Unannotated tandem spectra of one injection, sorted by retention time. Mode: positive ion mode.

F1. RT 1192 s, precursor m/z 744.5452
"peak_mz","INTENSITY"
"104.1027","6"
"124.9957","5"
"146.9770","5"
"184.0727","14"
"311.2889","5"
"601.5667","5"
"602.5035","5"
"603.5264","4"
"604.5364","6"
"605.5268","5"
"741.3850","5"
"742.2225","5"
"742.5178","17"
"744.5349","100"

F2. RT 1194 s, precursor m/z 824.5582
"peak_mz","INTENSITY"
"104.1015","100"
"124.9939","38"
"158.1570","45"
"262.2498","37"
"285.1283","54"
"339.2136","38"
"355.0730","40"
"422.2461","35"
"478.3563","43"
"502.3151","80"
"543.4719","37"
"764.5676","33"
"780.5291","36"
"808.6119","48"

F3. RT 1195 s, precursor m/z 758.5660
"peak_mz","INTENSITY"
"95.0870","1"
"98.9776","2"
"104.1024","3"
"124.9978","8"
"126.0187","1"
"184.0698","3"
"185.0863","1"
"398.6945","1"
"542.9802","1"
"590.5179","1"
"687.7527","1"
"756.5468","18"
"757.0385","1"
"758.5668","100"

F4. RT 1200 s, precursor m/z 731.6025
"peak_mz","INTENSITY"
"107.0828","12"
"109.0946","15"
"124.9989","13"
"125.9995","16"
"184.0692","25"
"361.8368","13"
"518.1974","12"
"547.3565","12"
"589.5126","77"
"590.5241","17"
"682.4382","13"
"728.5385","14"
"729.5646","26"
"731.5941","100"

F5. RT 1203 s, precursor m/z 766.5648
"peak_mz","INTENSITY"
"95.0805","4"
"98.0627","4"
"124.9944","6"
"340.9012","4"
"395.2701","34"
"396.2831","7"
"535.4286","4"
"596.4816","4"
"622.3586","4"
"627.5418","17"
"628.5211","10"
"707.4781","4"
"764.5500","8"
"766.5686","100"

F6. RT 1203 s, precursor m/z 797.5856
"peak_mz","INTENSITY"
"95.0820","45"
"415.0274","42"
"425.2769","38"
"485.3997","39"
"492.3704","44"
"494.2776","38"
"501.7224","45"
"564.7866","39"
"618.3330","41"
"681.7377","41"
"780.5958","39"
"786.5944","84"
"788.6113","51"
"797.5892","100"

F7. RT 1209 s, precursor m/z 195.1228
"peak_mz","INTENSITY"
"108.1130","34"
"108.9563","60"
"126.9982","52"
"130.9131","100"

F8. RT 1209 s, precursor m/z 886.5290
"peak_mz","INTENSITY"
"266.9895","95"
"274.0358","83"
"275.9994","83"
"322.0022","88"
"360.9933","71"
"517.1673","69"
"564.9294","93"
"603.5345","100"
"613.4922","86"
"833.6323","71"
"843.4186","71"
"855.5175","74"
"869.7174","83"
"872.4691","71"

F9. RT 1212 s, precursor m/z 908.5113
"peak_mz","INTENSITY"
"105.1134","19"
"281.0283","17"
"283.9962","100"
"601.5153","15"
"602.5464","14"
"603.5322","14"
"610.5940","16"
"628.2634","14"
"628.5757","27"
"629.5212","16"
"657.3541","17"
"857.4246","17"
"875.5755","31"
"883.7233","24"

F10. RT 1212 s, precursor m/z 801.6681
"peak_mz","INTENSITY"
"105.0811","26"
"184.0706","21"
"283.9885","28"
"502.3227","22"
"567.1783","20"
"568.3213","19"
"574.2816","22"
"601.4185","22"
"623.5263","25"
"744.5686","47"
"744.7465","18"
"747.5109","19"
"784.5590","24"
"801.6593","100"

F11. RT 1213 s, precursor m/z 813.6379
"peak_mz","INTENSITY"
"104.1006","12"
"125.0001","16"
"184.0810","19"
"186.0937","7"
"502.3097","6"
"507.3815","8"
"628.5501","8"
"756.5275","7"
"758.5622","12"
"759.5486","7"
"771.4877","7"
"808.5551","12"
"811.1771","7"
"813.6440","100"

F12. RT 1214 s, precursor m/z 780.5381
"peak_mz","INTENSITY"
"93.0625","2"
"109.0966","6"
"124.9950","9"
"131.0776","2"
"146.9882","4"
"184.0671","2"
"409.3076","2"
"486.3699","3"
"575.4795","4"
"597.4770","3"
"721.4893","8"
"722.5009","5"
"723.4502","3"
"780.5399","100"

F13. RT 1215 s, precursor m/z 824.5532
"peak_mz","INTENSITY"
"97.0989","7"
"109.1101","8"
"131.0818","15"
"146.9890","11"
"434.3251","8"
"513.2346","14"
"623.4881","14"
"645.4800","27"
"765.4688","24"
"766.4944","19"
"767.4937","11"
"769.4858","45"
"800.4839","8"
"824.5615","100"

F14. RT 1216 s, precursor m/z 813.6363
"peak_mz","INTENSITY"
"104.1102","9"
"124.9957","23"
"184.0690","8"
"311.9885","4"
"502.3386","7"
"561.3896","3"
"628.5569","4"
"629.5359","6"
"651.5220","3"
"737.4783","3"
"755.4989","12"
"756.4941","5"
"758.5717","8"
"813.6298","100"

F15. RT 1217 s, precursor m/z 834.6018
"peak_mz","INTENSITY"
"91.0508","6"
"131.0868","5"
"444.4450","6"
"506.3596","7"
"629.4363","5"
"651.5722","16"
"652.5392","16"
"653.5234","6"
"775.5176","12"
"776.5312","14"
"777.5185","9"
"802.4860","5"
"803.4919","5"
"834.6091","100"

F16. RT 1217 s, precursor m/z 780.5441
"peak_mz","INTENSITY"
"104.0998","2"
"124.9927","4"
"184.0847","2"
"441.2427","2"
"466.2478","2"
"478.3222","2"
"511.7211","1"
"575.4908","2"
"597.4813","3"
"598.5042","2"
"721.4835","9"
"722.4667","5"
"723.7031","2"
"780.5404","100"

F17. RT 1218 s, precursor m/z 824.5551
"peak_mz","INTENSITY"
"105.0639","11"
"146.9795","14"
"441.2278","6"
"502.3326","9"
"513.2266","7"
"552.3477","7"
"623.4961","12"
"645.4938","30"
"765.4694","12"
"766.4981","18"
"767.4774","7"
"769.4807","69"
"770.4785","9"
"824.5472","100"

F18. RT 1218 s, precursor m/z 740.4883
"peak_mz","INTENSITY"
"104.1103","2"
"125.0021","5"
"146.9894","2"
"397.1543","2"
"557.4083","4"
"599.5009","2"
"601.5248","1"
"665.5986","2"
"680.4675","2"
"681.4067","14"
"682.4177","3"
"683.4761","4"
"738.4522","7"
"740.4825","100"

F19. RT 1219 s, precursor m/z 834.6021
"peak_mz","INTENSITY"
"96.0804","6"
"146.9877","8"
"283.9967","7"
"304.1148","6"
"464.3182","8"
"522.1997","6"
"651.5195","7"
"652.5500","15"
"701.4373","7"
"775.5048","15"
"776.5493","24"
"807.5499","7"
"826.7227","7"
"834.6042","100"

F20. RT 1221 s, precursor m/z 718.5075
"peak_mz","INTENSITY"
"104.1041","3"
"125.0009","20"
"184.0744","6"
"255.1006","3"
"348.1360","2"
"504.3003","3"
"518.2215","3"
"594.3332","3"
"612.3633","3"
"658.3487","4"
"660.4067","3"
"663.3604","13"
"716.4380","9"
"718.5102","100"

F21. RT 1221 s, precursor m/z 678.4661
"peak_mz","INTENSITY"
"98.9758","4"
"104.1077","3"
"125.0028","6"
"184.0701","5"
"268.0134","2"
"506.2286","2"
"524.3569","3"
"613.3505","2"
"620.3921","3"
"621.3553","2"
"623.3334","8"
"675.4326","5"
"676.4413","16"
"678.4648","100"

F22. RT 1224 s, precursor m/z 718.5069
"peak_mz","INTENSITY"
"86.0937","2"
"104.1040","7"
"121.0937","2"
"124.9958","7"
"184.0717","11"
"503.3062","3"
"609.6930","2"
"619.3796","4"
"660.4252","4"
"663.3633","3"
"715.2292","3"
"716.4873","15"
"716.7360","3"
"718.5049","100"

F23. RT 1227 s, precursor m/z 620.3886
"peak_mz","INTENSITY"
"95.0871","4"
"104.1017","4"
"125.0056","3"
"184.0622","2"
"376.1722","3"
"499.8852","3"
"538.3484","2"
"561.2285","2"
"600.9097","3"
"604.3917","2"
"618.4373","5"
"618.5883","5"
"618.7429","3"
"620.3917","100"

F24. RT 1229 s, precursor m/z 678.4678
"peak_mz","INTENSITY"
"86.0917","2"
"98.9904","3"
"104.1043","2"
"110.1095","3"
"125.0004","9"
"271.2422","2"
"309.2769","2"
"349.8618","2"
"505.4076","2"
"623.3351","4"
"624.3403","2"
"669.8312","2"
"676.4418","8"
"678.4644","100"

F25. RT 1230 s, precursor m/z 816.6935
"peak_mz","INTENSITY"
"264.2709","22"
"266.9797","21"
"326.2649","22"
"421.0822","21"
"454.0942","24"
"546.2258","26"
"601.2739","23"
"624.5461","25"
"750.4771","31"
"806.5867","50"
"807.5646","66"
"808.5812","81"
"809.5977","34"
"816.6910","100"

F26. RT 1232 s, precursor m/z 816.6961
"peak_mz","INTENSITY"
"104.1002","14"
"147.9755","15"
"367.2693","17"
"515.2639","11"
"525.2103","14"
"645.4653","13"
"646.4498","12"
"699.6257","13"
"787.4854","19"
"806.5486","100"
"807.5612","23"
"808.5747","13"
"810.6207","15"
"811.6492","13"

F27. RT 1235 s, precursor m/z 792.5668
"peak_mz","INTENSITY"
"125.0006","6"
"136.0387","5"
"184.0730","8"
"599.7938","6"
"628.8611","6"
"651.5270","100"
"652.2405","5"
"652.5330","64"
"653.5225","13"
"676.5306","6"
"718.3107","10"
"756.5418","6"
"758.5470","11"
"778.5426","7"

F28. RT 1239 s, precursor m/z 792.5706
"peak_mz","INTENSITY"
"91.0476","17"
"104.1005","18"
"117.0669","9"
"131.1074","9"
"408.2948","15"
"467.2711","10"
"526.3087","15"
"540.8489","10"
"592.7281","10"
"651.5345","90"
"652.5466","100"
"652.7458","15"
"653.5415","23"
"737.4647","10"

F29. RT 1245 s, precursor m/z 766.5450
"peak_mz","INTENSITY"
"119.0803","8"
"125.0027","6"
"623.4980","98"
"624.5033","43"
"626.5191","5"
"627.5509","9"
"628.5335","8"
"629.5361","17"
"707.4773","8"
"708.4429","4"
"709.4779","11"
"763.4335","6"
"764.5059","17"
"766.5420","100"

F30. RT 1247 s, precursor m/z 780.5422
"peak_mz","INTENSITY"
"105.0661","2"
"109.0941","2"
"110.0964","3"
"119.0784","2"
"124.9966","6"
"146.9787","3"
"151.1150","3"
"298.0488","3"
"597.4897","3"
"639.6629","2"
"641.5789","2"
"721.4766","7"
"723.6516","2"
"780.5331","100"

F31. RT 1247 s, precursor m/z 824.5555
"peak_mz","INTENSITY"
"91.0484","14"
"95.0841","15"
"109.1000","25"
"283.9802","14"
"373.1315","18"
"513.2357","19"
"550.3349","22"
"623.5173","34"
"645.4714","23"
"765.4955","39"
"766.4911","20"
"767.4536","14"
"769.4860","39"
"824.5456","100"

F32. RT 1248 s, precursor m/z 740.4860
"peak_mz","INTENSITY"
"117.0639","2"
"123.1081","2"
"131.1112","2"
"184.0702","3"
"429.7726","2"
"436.2246","3"
"552.3071","3"
"599.4830","8"
"602.9070","3"
"681.4068","9"
"682.4013","3"
"722.4265","3"
"738.5333","4"
"740.4826","100"

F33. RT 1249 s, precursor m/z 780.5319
"peak_mz","INTENSITY"
"91.0492","3"
"109.0977","4"
"184.0729","10"
"292.1175","3"
"398.7107","3"
"422.2221","3"
"432.4350","3"
"524.2863","5"
"528.3157","3"
"580.3973","3"
"668.1850","3"
"721.4989","5"
"758.6838","3"
"780.5322","100"

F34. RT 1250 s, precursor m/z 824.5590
"peak_mz","INTENSITY"
"95.0806","28"
"109.0983","38"
"147.0185","29"
"184.0739","31"
"188.0015","36"
"267.2767","27"
"443.2752","31"
"478.3361","77"
"570.0055","36"
"645.4808","90"
"765.4528","29"
"766.5668","32"
"769.4655","100"
"808.5695","28"

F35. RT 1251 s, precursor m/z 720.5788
"peak_mz","INTENSITY"
"100.1141","4"
"124.9975","5"
"184.0705","13"
"288.0247","3"
"323.1446","5"
"355.1410","4"
"372.2231","3"
"482.2575","4"
"663.3727","5"
"676.3765","4"
"717.5916","9"
"717.7390","4"
"718.5090","100"
"720.5750","94"

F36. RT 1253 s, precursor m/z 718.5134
"peak_mz","INTENSITY"
"104.1079","5"
"124.9975","16"
"184.0804","12"
"185.0715","4"
"267.1892","3"
"337.6973","3"
"619.4240","3"
"655.8730","3"
"657.3269","4"
"663.3653","3"
"670.6324","4"
"715.5905","4"
"716.5167","11"
"718.5076","100"

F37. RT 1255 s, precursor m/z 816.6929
"peak_mz","INTENSITY"
"146.9721","16"
"184.0806","27"
"267.9875","15"
"315.0121","16"
"415.1828","14"
"500.3392","16"
"515.3842","18"
"635.4529","18"
"772.4570","18"
"799.6508","14"
"800.5469","14"
"808.7225","15"
"813.4915","24"
"816.6855","100"

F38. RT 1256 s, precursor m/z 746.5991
"peak_mz","INTENSITY"
"124.9990","5"
"184.0737","13"
"269.7022","2"
"575.5504","2"
"603.5464","2"
"606.4282","3"
"617.5400","2"
"649.7764","3"
"719.5940","2"
"729.5894","2"
"735.7463","3"
"743.5820","3"
"744.5540","44"
"746.5959","100"

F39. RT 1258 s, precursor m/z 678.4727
"peak_mz","INTENSITY"
"109.0989","2"
"124.9932","7"
"184.0672","2"
"279.0182","2"
"376.9248","2"
"380.2306","2"
"412.1808","2"
"478.3457","3"
"522.8854","2"
"554.2679","2"
"621.3773","2"
"644.1501","2"
"676.4411","5"
"678.4695","100"

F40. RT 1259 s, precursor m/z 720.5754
"peak_mz","INTENSITY"
"124.9945","17"
"184.0723","8"
"359.2518","3"
"478.3469","3"
"482.2804","3"
"717.5971","3"
"718.5036","100"
"720.5700","86"

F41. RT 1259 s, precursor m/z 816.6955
"peak_mz","INTENSITY"
"104.1020","41"
"124.9956","47"
"184.0888","40"
"282.1787","46"
"322.0156","48"
"322.2412","54"
"639.0620","39"
"649.5078","43"
"784.5530","100"
"786.6032","67"
"806.5460","50"
"807.5588","49"
"809.5633","40"
"812.6673","47"

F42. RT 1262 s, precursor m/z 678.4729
"peak_mz","INTENSITY"
"98.9834","3"
"124.9941","8"
"184.0566","3"
"186.7748","3"
"224.9570","3"
"293.1662","3"
"369.2302","3"
"373.8608","3"
"564.2214","4"
"577.2473","3"
"613.7839","3"
"635.1785","3"
"676.4425","16"
"678.4678","100"

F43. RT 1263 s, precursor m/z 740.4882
"peak_mz","INTENSITY"
"105.0534","33"
"125.0012","47"
"305.1388","29"
"393.2641","37"
"597.4423","100"
"598.4394","50"
"603.5150","31"
"649.4916","29"
"681.5053","28"
"720.4465","61"
"721.4500","37"
"722.4632","31"
"723.4919","42"
"738.4512","58"

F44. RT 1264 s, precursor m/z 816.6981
"peak_mz","INTENSITY"
"58.0215","55"
"124.9926","66"
"184.0887","100"
"322.9697","61"
"397.1945","58"
"423.3058","55"
"453.2628","72"
"492.3420","73"
"538.5251","61"
"654.6016","59"
"683.4353","53"
"759.5247","59"
"774.5499","86"
"808.8490","72"

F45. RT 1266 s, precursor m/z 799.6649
"peak_mz","INTENSITY"
"104.0991","38"
"109.0759","33"
"125.0022","46"
"184.0793","100"
"185.1062","32"
"383.2862","39"
"442.0874","34"
"495.0759","41"
"550.3149","43"
"595.5332","38"
"604.1273","46"
"631.8372","54"
"783.7247","38"
"792.9371","34"

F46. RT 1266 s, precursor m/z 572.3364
"peak_mz","INTENSITY"
"104.1037","11"
"105.0504","11"
"117.1188","11"
"124.9953","26"
"339.1809","9"
"371.2081","10"
"383.1594","10"
"397.2847","21"
"398.3142","16"
"506.3640","10"
"537.9017","11"
"556.4059","11"
"570.4991","20"
"572.3313","100"

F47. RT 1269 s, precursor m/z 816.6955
"peak_mz","INTENSITY"
"95.0755","26"
"98.9807","72"
"104.1111","36"
"117.1026","31"
"125.0025","47"
"184.0683","27"
"269.0128","24"
"313.2663","23"
"344.1543","29"
"578.2472","26"
"635.5657","37"
"806.5462","34"
"808.6080","39"
"816.6962","100"

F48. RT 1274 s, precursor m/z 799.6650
"peak_mz","INTENSITY"
"87.0995","100"
"106.0585","95"
"125.0059","54"
"133.0136","61"
"280.9485","56"
"407.2566","49"
"437.1667","65"
"451.3495","65"
"524.2361","51"
"674.1249","84"
"764.5498","70"
"767.5247","49"
"785.5226","53"
"797.2736","56"

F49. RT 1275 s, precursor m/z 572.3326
"peak_mz","INTENSITY"
"95.0767","9"
"98.9818","16"
"124.9919","31"
"184.0893","16"
"209.9886","8"
"272.1429","8"
"287.0611","9"
"314.2945","11"
"359.2061","8"
"371.2235","26"
"390.2778","8"
"397.2865","8"
"398.3127","7"
"572.3319","100"

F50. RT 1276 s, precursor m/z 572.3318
"peak_mz","INTENSITY"
"104.1016","8"
"124.9972","22"
"131.0638","8"
"271.2222","7"
"272.7234","8"
"310.9965","7"
"319.6834","11"
"341.2890","10"
"371.2504","14"
"397.3044","16"
"409.3560","8"
"434.9223","8"
"498.9426","8"
"572.3282","100"

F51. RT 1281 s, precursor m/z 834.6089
"peak_mz","INTENSITY"
"125.0220","18"
"184.0919","18"
"275.9677","17"
"283.9997","21"
"306.0302","17"
"317.9990","18"
"485.2025","21"
"563.3896","20"
"576.5250","34"
"652.5732","21"
"654.5931","33"
"776.5868","32"
"814.5570","17"
"834.5979","100"

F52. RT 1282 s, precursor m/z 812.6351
"peak_mz","INTENSITY"
"104.1018","12"
"124.9956","10"
"146.9870","3"
"184.0763","22"
"372.2502","3"
"478.3448","4"
"504.3358","3"
"507.3629","3"
"627.5294","7"
"628.5409","6"
"629.5717","4"
"675.5806","3"
"754.7834","4"
"812.6294","100"

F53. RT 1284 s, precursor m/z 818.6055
"peak_mz","INTENSITY"
"104.1127","22"
"124.9867","20"
"184.0692","51"
"185.1366","30"
"270.2345","22"
"294.0153","30"
"324.1049","19"
"329.0201","22"
"478.4516","20"
"588.2574","23"
"652.4964","20"
"693.5927","24"
"802.0858","20"
"818.5951","100"

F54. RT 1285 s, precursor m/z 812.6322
"peak_mz","INTENSITY"
"98.9773","8"
"105.1015","7"
"106.0453","4"
"124.9961","18"
"184.0716","11"
"264.2701","3"
"497.2545","3"
"568.5209","3"
"627.5519","7"
"628.5331","14"
"629.5410","3"
"786.6078","4"
"795.6911","3"
"812.6322","100"

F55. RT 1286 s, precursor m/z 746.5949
"peak_mz","INTENSITY"
"95.0803","2"
"104.1012","3"
"124.9995","6"
"130.0776","2"
"184.0672","2"
"359.2695","2"
"450.3297","2"
"603.5574","2"
"604.5457","3"
"660.4015","2"
"727.5462","4"
"740.5750","2"
"744.5266","11"
"746.5959","100"

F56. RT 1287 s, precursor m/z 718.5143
"peak_mz","INTENSITY"
"86.0905","3"
"98.9824","4"
"104.0973","3"
"124.9970","10"
"184.0733","7"
"482.2514","2"
"503.2905","3"
"656.3057","2"
"682.3611","2"
"683.1873","2"
"715.4504","5"
"715.6250","3"
"716.4963","42"
"718.5042","100"

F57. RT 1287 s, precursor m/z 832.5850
"peak_mz","INTENSITY"
"104.0996","12"
"105.0643","15"
"184.0819","22"
"234.1010","13"
"268.0043","15"
"279.1680","15"
"283.9941","25"
"322.0242","13"
"491.2304","14"
"678.4589","14"
"718.4848","17"
"775.5676","13"
"806.5521","15"
"832.5789","100"

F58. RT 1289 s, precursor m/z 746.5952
"peak_mz","INTENSITY"
"99.0374","2"
"104.0976","3"
"124.9978","7"
"131.9813","2"
"184.0738","3"
"504.0048","2"
"579.9254","2"
"603.5322","2"
"605.5920","2"
"607.3506","2"
"727.5645","3"
"743.5882","2"
"744.5595","11"
"746.5866","100"

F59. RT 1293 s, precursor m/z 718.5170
"peak_mz","INTENSITY"
"95.0777","3"
"104.0990","3"
"119.0483","4"
"124.9976","26"
"184.0838","12"
"334.2775","3"
"715.5474","5"
"716.4806","100"

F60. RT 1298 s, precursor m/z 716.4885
"peak_mz","INTENSITY"
"104.1023","5"
"105.1022","2"
"124.9995","9"
"184.0758","8"
"365.3092","2"
"445.0087","2"
"501.2792","2"
"503.3027","3"
"593.3856","2"
"619.4009","2"
"620.4188","2"
"713.5380","3"
"714.4348","4"
"716.4902","100"

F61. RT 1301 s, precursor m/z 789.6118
"peak_mz","INTENSITY"
"97.0633","8"
"121.1036","8"
"125.0008","11"
"262.9287","8"
"300.9514","8"
"354.2693","9"
"493.3836","8"
"649.5121","75"
"650.5105","55"
"651.5096","19"
"652.4898","10"
"755.4319","9"
"772.5499","22"
"789.6081","100"

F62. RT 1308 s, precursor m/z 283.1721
"peak_mz","INTENSITY"
"105.0300","46"
"119.0749","82"
"119.1549","15"
"139.0213","41"
"154.8779","20"
"154.9305","29"
"163.0344","45"
"256.9907","10"
"257.0845","100"

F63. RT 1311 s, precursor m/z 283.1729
"peak_mz","INTENSITY"
"91.0446","63"
"117.0522","100"
"118.0320","33"
"180.0756","83"
"255.8979","41"
"257.0977","80"

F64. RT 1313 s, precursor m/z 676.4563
"peak_mz","INTENSITY"
"86.0914","2"
"104.1048","3"
"125.0004","9"
"126.0163","1"
"184.0648","3"
"532.3086","2"
"544.3405","2"
"612.7990","2"
"618.0921","2"
"673.3506","2"
"673.5502","6"
"674.4716","7"
"674.9498","2"
"676.4531","100"

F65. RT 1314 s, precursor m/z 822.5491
"peak_mz","INTENSITY"
"184.1246","13"
"291.0717","17"
"380.0460","14"
"549.5106","12"
"550.5379","13"
"578.2770","12"
"633.5499","14"
"676.4938","12"
"687.6118","16"
"763.5460","14"
"764.5798","15"
"765.4658","18"
"783.5437","16"
"822.5502","100"

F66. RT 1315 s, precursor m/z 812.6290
"peak_mz","INTENSITY"
"104.1040","32"
"116.0531","6"
"124.9920","11"
"184.0796","17"
"478.3143","8"
"496.2206","6"
"496.9491","7"
"502.3057","10"
"503.3369","11"
"506.3366","7"
"628.5280","26"
"696.5885","6"
"806.5486","7"
"812.6270","100"

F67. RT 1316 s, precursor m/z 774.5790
"peak_mz","INTENSITY"
"104.1051","7"
"125.0012","8"
"184.0719","15"
"397.2375","5"
"412.2698","5"
"424.2969","5"
"442.2496","6"
"504.0925","6"
"649.4190","6"
"709.8057","6"
"725.6218","5"
"758.5459","5"
"768.4860","5"
"774.5728","100"

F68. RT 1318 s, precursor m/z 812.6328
"peak_mz","INTENSITY"
"98.9763","9"
"104.1020","11"
"125.0017","26"
"184.0771","25"
"363.9737","8"
"524.3607","8"
"528.3312","8"
"610.5182","7"
"627.5233","22"
"628.5533","16"
"629.5383","10"
"785.6771","9"
"793.5740","7"
"812.6279","100"

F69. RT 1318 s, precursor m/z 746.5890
"peak_mz","INTENSITY"
"94.0799","1"
"109.0950","2"
"111.0401","1"
"124.9968","5"
"184.0789","5"
"310.3020","2"
"357.3273","1"
"547.3195","1"
"603.5320","3"
"621.8700","1"
"670.7952","1"
"743.5866","2"
"744.5559","7"
"746.5825","100"

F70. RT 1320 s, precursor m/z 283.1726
"peak_mz","INTENSITY"
"91.0544","66"
"104.0433","100"
"257.0045","76"
"257.0873","84"
"257.2952","32"

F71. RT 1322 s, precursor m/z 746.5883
"peak_mz","INTENSITY"
"86.0942","2"
"98.9869","1"
"104.1105","5"
"124.9983","4"
"133.0968","1"
"184.0711","5"
"439.0520","1"
"547.3375","2"
"603.5046","2"
"710.3943","1"
"743.5796","4"
"744.5319","9"
"744.9126","1"
"746.5874","100"

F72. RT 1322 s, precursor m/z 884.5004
"peak_mz","INTENSITY"
"135.1176","50"
"184.0825","42"
"266.9857","58"
"283.9951","100"
"307.2442","40"
"344.3059","40"
"491.1004","50"
"550.3132","42"
"590.2861","42"
"595.3966","42"
"598.2487","47"
"784.3453","39"
"786.6236","83"
"870.5406","41"

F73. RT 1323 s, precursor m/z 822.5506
"peak_mz","INTENSITY"
"184.0741","100"
"267.9637","47"
"315.0111","57"
"441.2575","62"
"483.7786","49"
"568.1987","48"
"603.5222","53"
"626.5064","44"
"640.5016","42"
"679.2863","46"
"757.3678","46"
"764.5060","79"
"765.4898","86"
"813.6451","46"

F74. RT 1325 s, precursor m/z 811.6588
"peak_mz","INTENSITY"
"104.1170","13"
"105.1049","9"
"123.1155","9"
"124.9952","62"
"184.0786","86"
"210.0457","11"
"478.3275","15"
"506.3518","12"
"528.3434","11"
"627.5286","67"
"628.5355","31"
"666.6576","9"
"806.5883","17"
"811.6602","100"

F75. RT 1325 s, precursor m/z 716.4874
"peak_mz","INTENSITY"
"98.9783","2"
"104.1019","3"
"124.9971","13"
"143.0288","2"
"184.0765","7"
"318.8646","2"
"534.4720","2"
"546.2961","2"
"599.4898","2"
"600.8081","2"
"655.3668","2"
"714.4622","45"
"714.6772","3"
"716.4830","100"

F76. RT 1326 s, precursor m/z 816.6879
"peak_mz","INTENSITY"
"107.0905","11"
"119.0828","15"
"124.9922","11"
"266.0062","17"
"493.3327","11"
"547.2063","12"
"584.3589","10"
"755.4454","12"
"760.5751","14"
"761.4824","15"
"801.5618","15"
"805.6071","29"
"806.5700","22"
"816.6827","100"

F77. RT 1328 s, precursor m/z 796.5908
"peak_mz","INTENSITY"
"104.1037","4"
"124.9964","10"
"184.0781","7"
"265.2502","2"
"366.8891","3"
"512.3371","2"
"516.2967","2"
"692.8586","3"
"780.5205","3"
"781.6310","3"
"785.6209","3"
"786.5930","3"
"793.3008","3"
"796.5931","100"

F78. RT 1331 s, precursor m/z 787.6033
"peak_mz","INTENSITY"
"104.1029","2"
"105.1135","1"
"124.9968","4"
"125.9926","1"
"184.0776","4"
"185.0882","1"
"285.2051","1"
"392.2159","1"
"506.3636","1"
"742.4333","1"
"747.4197","1"
"782.5950","1"
"783.7286","1"
"787.5988","100"

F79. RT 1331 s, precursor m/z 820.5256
"peak_mz","INTENSITY"
"104.0996","3"
"124.9945","3"
"162.9512","4"
"283.9960","6"
"638.6082","4"
"680.1357","4"
"694.3137","3"
"761.4543","20"
"762.4534","40"
"762.9281","4"
"763.4424","24"
"764.4534","11"
"805.4434","4"
"820.5231","100"

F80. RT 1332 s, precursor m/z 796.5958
"peak_mz","INTENSITY"
"98.9797","2"
"104.1058","3"
"105.0728","3"
"125.0027","2"
"184.0764","8"
"313.2664","2"
"339.2890","3"
"545.3235","2"
"600.6015","2"
"780.5394","4"
"792.1957","2"
"793.2856","3"
"794.0948","3"
"796.5922","100"

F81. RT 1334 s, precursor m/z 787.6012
"peak_mz","INTENSITY"
"104.1037","2"
"125.0036","2"
"126.0044","1"
"184.0763","3"
"185.0746","2"
"377.3810","1"
"393.2002","1"
"600.5063","1"
"619.6127","1"
"731.4912","1"
"746.5764","1"
"751.4461","1"
"770.5197","1"
"787.5993","100"

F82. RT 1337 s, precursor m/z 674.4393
"peak_mz","INTENSITY"
"98.9850","1"
"104.1063","2"
"117.0861","1"
"124.9987","7"
"184.0658","3"
"285.2152","1"
"306.2719","1"
"308.2873","1"
"459.2770","4"
"578.2529","1"
"613.2693","1"
"650.3508","1"
"657.4847","1"
"674.4368","100"

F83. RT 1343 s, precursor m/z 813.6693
"peak_mz","INTENSITY"
"98.9841","14"
"104.1019","19"
"125.0026","23"
"126.0495","15"
"133.1043","14"
"184.0781","49"
"264.2521","18"
"490.2346","14"
"676.4236","13"
"714.4708","15"
"760.5167","12"
"797.6454","15"
"804.5641","27"
"813.6675","100"

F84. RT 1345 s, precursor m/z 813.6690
"peak_mz","INTENSITY"
"98.9822","15"
"104.1230","10"
"105.1031","9"
"124.9988","57"
"184.0689","30"
"553.8995","10"
"569.2724","8"
"628.5316","8"
"770.1236","11"
"795.3763","9"
"796.5677","11"
"798.5317","10"
"804.5377","14"
"813.6699","100"

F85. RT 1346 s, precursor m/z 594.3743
"peak_mz","INTENSITY"
"104.1013","4"
"125.0016","6"
"125.9926","2"
"133.0983","2"
"184.0712","3"
"281.2274","3"
"295.0400","2"
"309.1828","4"
"338.1425","2"
"385.3798","3"
"415.2432","2"
"417.3214","2"
"451.3478","4"
"594.3693","100"

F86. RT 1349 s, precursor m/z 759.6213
"peak_mz","INTENSITY"
"98.9812","27"
"104.1042","25"
"109.0533","11"
"115.0749","11"
"123.1137","13"
"124.9961","74"
"184.0727","42"
"265.2664","16"
"621.4865","12"
"651.3710","13"
"711.5574","10"
"756.5667","17"
"756.8430","13"
"757.6031","100"

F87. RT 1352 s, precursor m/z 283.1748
"peak_mz","INTENSITY"
"117.0493","94"
"133.0199","47"
"143.0476","100"
"185.1980","50"
"250.2535","89"

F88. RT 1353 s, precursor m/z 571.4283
"peak_mz","INTENSITY"
"249.2241","33"
"274.1756","42"
"281.2319","38"
"292.7263","48"
"309.1933","64"
"325.2501","40"
"327.2120","33"
"352.7102","39"
"371.2288","100"
"384.2242","36"
"428.2640","37"
"437.2852","33"
"447.3942","46"
"547.3328","33"

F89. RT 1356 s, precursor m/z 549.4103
"peak_mz","INTENSITY"
"125.0002","44"
"133.0871","52"
"297.3078","43"
"298.3394","54"
"309.1943","55"
"327.2011","28"
"341.3351","70"
"353.2042","42"
"371.2144","37"
"385.3593","28"
"411.3031","100"
"429.2706","34"
"503.3218","33"
"547.3523","44"

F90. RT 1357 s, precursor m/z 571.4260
"peak_mz","INTENSITY"
"104.1022","46"
"124.9952","100"
"309.1776","52"
"327.2121","47"
"353.2571","53"
"357.3171","48"
"371.2186","96"
"374.3016","46"
"393.2274","49"
"415.2619","57"
"441.2668","99"
"485.2910","48"
"520.3254","54"
"547.3228","52"

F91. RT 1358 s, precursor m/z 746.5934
"peak_mz","INTENSITY"
"104.0975","3"
"125.0003","6"
"184.0601","2"
"265.9814","2"
"362.9969","2"
"547.3214","5"
"602.4941","3"
"604.5200","3"
"626.4105","2"
"711.5247","2"
"728.5266","3"
"743.5641","4"
"744.5822","24"
"746.5960","100"

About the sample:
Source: Homo sapiens
Mass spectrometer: micrOTOF-Q II
Sample: method: reverse phase C18, ESI positive, micrOTOF-Q II; extract: acetonitrile-methanol (1:1); clinical group: COVID-19 (SARS-CoV-2), hospitalized; material: blood
Dataset: Randomized clinical trial for the treatment of moderate to severe cases of the disease caused by the new coronavirus-2019 with chloroquine and placebo versus chloroquine and colchicine
Accession: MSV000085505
